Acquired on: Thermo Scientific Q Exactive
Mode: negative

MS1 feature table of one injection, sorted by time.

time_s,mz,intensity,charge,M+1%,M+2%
1069,600.934,2.6e5,-,-,-
1069,651.938,2.4e5,-,-,-
1069,140.009,2.2e5,-,-,-
1070,196.983,1.6e6,-,-,-
1070,337.975,4.4e5,-,-,-
1070,704.919,4.1e5,-,-,-
1070,648.929,4.1e5,-,-,-
1070,647.943,3.7e5,-,-,-
1070,632.957,3.3e5,-,-,-
1070,142.975,3.2e5,-,-,-
1070,396.909,3.1e5,-,-,-
1070,98.975,3.0e5,-,-,-
1070,183.014,2.7e5,-,-,-
1070,794.908,2.3e5,-,-,-
1070,376.964,1.5e6,-,-,-
1070,239.997,1.1e6,-,-,-
1070,696.933,4.6e5,-,-,-
1070,346.956,2.2e5,-,-,-
1070,730.933,2.1e5,-,-,-
1070,516.951,5.7e5,-,-,-
1070,240.973,3.6e5,-,-,-
1070,181.087,2.8e5,-,-,-
1070,99.037,2.6e5,-,-,-
1070,404.980,2.4e5,-,-,-
1070,263.147,1.9e5,-,-,-
1071,222.917,1.0e6,-,-,-
1071,524.938,9.3e5,1,18,17
1071,304.858,6.3e5,-,-,-
1071,584.959,4.6e5,-,-,-
1071,265.075,2.7e5,-,-,-
1071,468.946,2.4e5,-,-,-
1071,560.915,2.1e5,-,-,-
1071,378.962,2.1e5,-,-,-
1071,712.906,2.0e5,-,-,-
1071,136.991,1.9e5,-,-,-
1071,294.961,1.0e6,-,-,-
1071,158.995,6.9e5,-,-,-
1071,197.049,6.1e5,-,-,-
1071,434.948,5.3e5,-,-,-
1071,141.967,4.2e5,-,-,-
1071,213.086,4.1e5,-,-,-
1071,159.965,3.3e5,-,-,-
1071,592.946,3.0e5,-,-,-
1071,494.970,2.9e5,-,-,-
1071,98.975,2.8e5,-,-,-
1071,263.959,2.6e5,-,-,-
1071,141.053,2.6e5,-,-,-
1071,224.015,2.4e5,-,-,-
1071,307.997,2.3e5,-,-,-
1071,121.014,2.2e5,-,-,-
1071,320.817,2.2e5,-,-,-
1071,484.920,2.0e5,-,-,-
1071,298.932,1.3e6,-,-,-
1071,380.935,1.1e6,-,-,-
1071,442.935,8.1e5,-,-,-
1071,466.954,6.9e5,-,-,-
1071,358.953,6.8e5,-,-,-
1071,166.984,6.2e5,-,-,-
1071,389.291,5.7e5,-,-,-
1071,279.990,5.0e5,-,-,-
1071,236.065,3.7e5,-,-,-
1071,532.925,3.3e5,-,-,-
1071,120.017,3.2e5,-,-,-
1071,140.799,3.0e5,-,-,-
1071,180.932,2.6e5,-,-,-
1071,564.931,2.5e5,-,-,-
1071,462.938,8.4e5,-,-,-
1071,223.124,8.0e5,-,-,-
1071,180.038,4.9e5,-,-,-
1071,114.980,4.0e5,-,-,-
1071,157.123,3.9e5,-,-,-
1071,227.005,3.6e5,-,-,-
1071,510.943,3.0e5,-,-,-
1071,478.912,2.6e5,-,-,-
1071,482.928,2.6e5,-,-,-
1071,540.913,2.5e5,-,-,-
1071,474.941,2.1e5,-,-,-
1071,391.108,2.1e5,-,-,-
1072,368.977,1.4e6,-,-,-
1072,276.950,8.9e5,-,-,-
1072,384.951,8.1e5,-,-,-
1072,200.955,5.9e5,-,-,-
1072,386.942,2.8e5,-,-,-
1072,314.906,2.5e5,-,-,-
1072,120.020,2.2e5,-,-,-
1072,428.959,2.0e5,-,-,-
1072,428.941,2.0e5,-,-,-
1072,140.891,2.8e5,-,-,-
1072,346.938,2.1e5,-,-,-
1072,222.895,2.0e5,-,-,-
1072,360.932,6.5e5,-,-,-
1072,158.970,5.6e5,-,-,-
1072,329.988,3.8e5,-,-,-
1072,196.994,3.8e5,-,-,-
1073,302.948,7.7e5,-,-,-
1073,368.919,3.7e5,-,-,-
1073,450.922,3.4e5,-,-,-
1073,402.917,2.0e5,-,-,-
1073,162.940,4.1e5,-,-,-
1073,143.108,2.9e5,-,-,-
1073,195.051,2.6e5,-,-,-
1073,167.065,2.3e5,-,-,-
1073,143.071,2.4e5,-,-,-
1073,122.033,2.3e5,-,-,-
1074,220.945,8.8e5,-,-,-
1074,230.076,3.5e5,-,-,-
1074,232.979,3.0e5,-,-,-
1074,264.953,2.5e5,-,-,-
1074,134.048,2.1e5,-,-,-
1074,131.083,9.7e5,-,-,-
1074,286.974,1.7e6,1,5,-
1074,352.946,6.6e5,-,-,-
1074,261.979,2.5e5,-,-,-
1074,154.947,2.4e5,-,-,-
1074,135.045,2.0e5,-,-,-
1075,172.958,1.1e6,-,-,-
1075,194.947,9.4e5,-,-,-
1075,258.987,5.1e5,-,-,-
1075,286.917,4.0e5,-,-,-
1075,126.905,1.5e6,-,-,-
1075,116.929,9.8e5,-,-,-
1075,270.943,6.8e5,-,-,-
1075,146.102,6.3e5,-,-,-
1075,304.939,2.9e5,-,-,-
1075,201.026,2.4e5,-,-,-
1075,240.947,2.6e5,-,-,-
1075,320.914,2.4e5,-,-,-
1075,162.960,5.2e5,-,-,-
1076,176.984,1.6e6,-,-,-
1076,309.105,6.5e5,-,-,-
1076,243.075,2.8e5,-,-,-
1076,417.322,2.1e5,-,-,-
1076,158.939,2.1e5,-,-,-
1076,138.020,2.0e5,-,-,-
1076,349.097,1.9e5,-,-,-
1076,194.906,3.1e5,-,-,-
1076,156.005,2.7e5,-,-,-
1076,310.935,2.5e5,-,-,-
1076,217.003,8.4e5,1,9,-
1076,156.001,6.2e5,-,-,-
1076,86.000,4.8e5,-,-,-
1076,112.986,4.3e5,-,-,-
1076,299.006,2.5e5,-,-,-
1077,116.973,4.5e5,-,-,-
1077,255.108,4.5e5,-,-,-
1077,140.890,2.3e5,-,-,-
1077,116.072,8.0e5,-,-,-
1077,100.986,6.6e5,-,-,-
1077,185.091,3.1e5,-,-,-
1077,95.980,3.0e5,-,-,-
1077,174.993,2.2e5,-,-,-
1077,255.233,3.2e5,-,-,-
